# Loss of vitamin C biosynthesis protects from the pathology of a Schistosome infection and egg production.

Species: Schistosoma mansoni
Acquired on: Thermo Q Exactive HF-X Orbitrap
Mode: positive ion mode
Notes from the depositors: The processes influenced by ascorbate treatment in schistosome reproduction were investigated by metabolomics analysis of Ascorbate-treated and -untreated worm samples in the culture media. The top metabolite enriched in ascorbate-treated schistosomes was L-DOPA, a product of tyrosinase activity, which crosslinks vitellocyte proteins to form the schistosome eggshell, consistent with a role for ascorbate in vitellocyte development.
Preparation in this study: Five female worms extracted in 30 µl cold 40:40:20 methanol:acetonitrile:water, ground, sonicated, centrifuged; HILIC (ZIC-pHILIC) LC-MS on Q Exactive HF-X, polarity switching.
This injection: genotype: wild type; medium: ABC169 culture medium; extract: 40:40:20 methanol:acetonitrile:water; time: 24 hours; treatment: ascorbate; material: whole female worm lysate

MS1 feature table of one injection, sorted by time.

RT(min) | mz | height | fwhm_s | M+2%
3.18 | 117.034 | 2.4e5 | 7 | -
3.18 | 119.152 | 2.3e5 | 6 | -
3.18 | 80.049 | 2.3e5 | 7 | -
3.18 | 339.288 | 2.2e5 | 10 | -
3.20 | 114.091 | 7.5e5 | 66 | -
3.20 | 220.117 | 7.3e5 | 33 | -
3.20 | 344.159 | 3.3e5 | 9 | -
3.20 | 149.023 | 2.6e5 | 12 | -
3.22 | 118.122 | 1.4e6 | 14 | -
3.22 | 356.066 | 6.4e5 | 15 | -
3.22 | 212.102 | 6.2e5 | 15 | -
3.22 | 195.076 | 5.8e5 | 15 | -
3.22 | 654.328 | 2.3e5 | 11 | -
3.23 | 268.103 | 1.0e6 | 41 | -
3.23 | 361.272 | 3.6e5 | 11 | -
3.23 | 306.305 | 2.9e5 | 10 | -
3.23 | 398.361 | 2.3e5 | 8 | -
3.25 | 284.341 | 2.4e6 | 3 | -
3.25 | 219.133 | 6.2e5 | 35 | -
3.25 | 724.523 | 2.8e5 | 14 | -
3.25 | 235.171 | 2.2e5 | 10 | -
3.25 | 77.879 | 2.2e5 | 18 | -
3.27 | 302.304 | 1.7e6 | 16 | -
3.27 | 329.173 | 1.2e6 | 24 | -
3.27 | 171.112 | 8.9e5 | 41 | -
3.27 | 214.090 | 8.3e5 | 8 | -
3.27 | 250.050 | 7.0e5 | 32 | -
3.27 | 170.128 | 5.0e5 | 10 | -
3.27 | 120.081 | 4.3e5 | 27 | -
3.27 | 347.334 | 4.0e5 | 12 | -
3.27 | 71.082 | 3.7e5 | 23 | -
3.27 | 354.078 | 3.3e5 | 20 | -
3.27 | 86.060 | 2.9e5 | 18 | -
3.27 | 77.810 | 2.3e5 | 30 | -
3.29 | 601.332 | 2.3e6 | 20 | -
3.29 | 584.325 | 1.6e6 | 18 | -
3.29 | 221.169 | 1.3e6 | 14 | -
3.29 | 346.330 | 1.0e6 | 20 | -
3.29 | 639.287 | 9.1e5 | 17 | -
3.29 | 71.082 | 7.0e5 | 18 | -
